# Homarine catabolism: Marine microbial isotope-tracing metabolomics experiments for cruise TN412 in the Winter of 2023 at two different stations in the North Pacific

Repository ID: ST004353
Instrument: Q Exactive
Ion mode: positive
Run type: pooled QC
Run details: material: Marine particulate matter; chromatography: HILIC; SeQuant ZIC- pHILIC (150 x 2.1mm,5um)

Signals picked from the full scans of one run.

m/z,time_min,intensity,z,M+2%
76.040,24.67,2.7e5,-,-
124.037,24.67,1.5e5,-,-
82.027,24.67,1.3e5,-,-
538.377,24.68,2.6e5,-,-
855.765,24.70,3.4e5,-,-
560.858,24.70,3.1e5,-,-
593.832,24.70,3.0e5,-,-
866.758,24.70,2.7e5,-,-
102.975,24.70,2.3e5,-,-
292.921,24.70,1.9e5,-,-
593.330,24.70,1.8e5,-,-
689.775,24.70,1.8e5,-,-
509.850,24.71,3.4e5,-,-
572.820,24.71,3.3e5,-,-
666.822,24.71,3.3e5,-,-
238.067,24.71,3.2e5,-,-
298.922,24.71,2.7e5,-,-
498.357,24.71,2.6e5,-,-
762.765,24.71,2.5e5,-,-
604.319,24.71,1.7e5,-,-
227.143,24.71,1.2e5,-,-
582.340,24.73,3.6e5,-,-
251.944,24.73,2.2e5,-,-
656.832,24.73,2.0e5,-,-
488.836,24.74,3.6e5,-,-
751.775,24.74,3.2e5,-,-
793.766,24.74,3.1e5,-,-
448.851,24.74,3.0e5,-,-
317.916,24.74,2.5e5,-,-
105.988,24.74,1.8e5,-,-
708.312,24.76,3.6e5,-,-
781.804,24.76,3.2e5,-,-
666.321,24.76,3.2e5,-,-
678.777,24.76,3.1e5,-,-
709.783,24.76,3.1e5,-,-
382.878,24.76,3.0e5,-,-
792.295,24.76,2.9e5,-,-
488.869,24.76,2.6e5,-,-
169.980,24.76,1.8e5,-,-
476.375,24.76,1.2e5,-,-
659.778,24.77,2.5e5,-,-
86.061,24.77,2.1e5,-,-
215.088,24.77,2.1e5,-,-
700.766,24.77,1.9e5,-,-
129.062,24.77,1.7e5,-,-
832.313,24.79,3.7e5,-,-
371.882,24.80,2.5e5,-,-
865.287,24.80,2.4e5,-,-
426.869,24.80,2.4e5,-,-
129.335,24.82,2.5e5,-,-
529.858,24.82,1.9e5,-,-
83.039,24.82,1.8e5,-,-
790.823,24.82,1.3e5,-,-
834.786,24.83,1.6e5,-,-
76.040,24.85,1.9e5,-,-
433.864,24.87,1.3e5,-,-
571.810,24.88,1.2e5,-,-
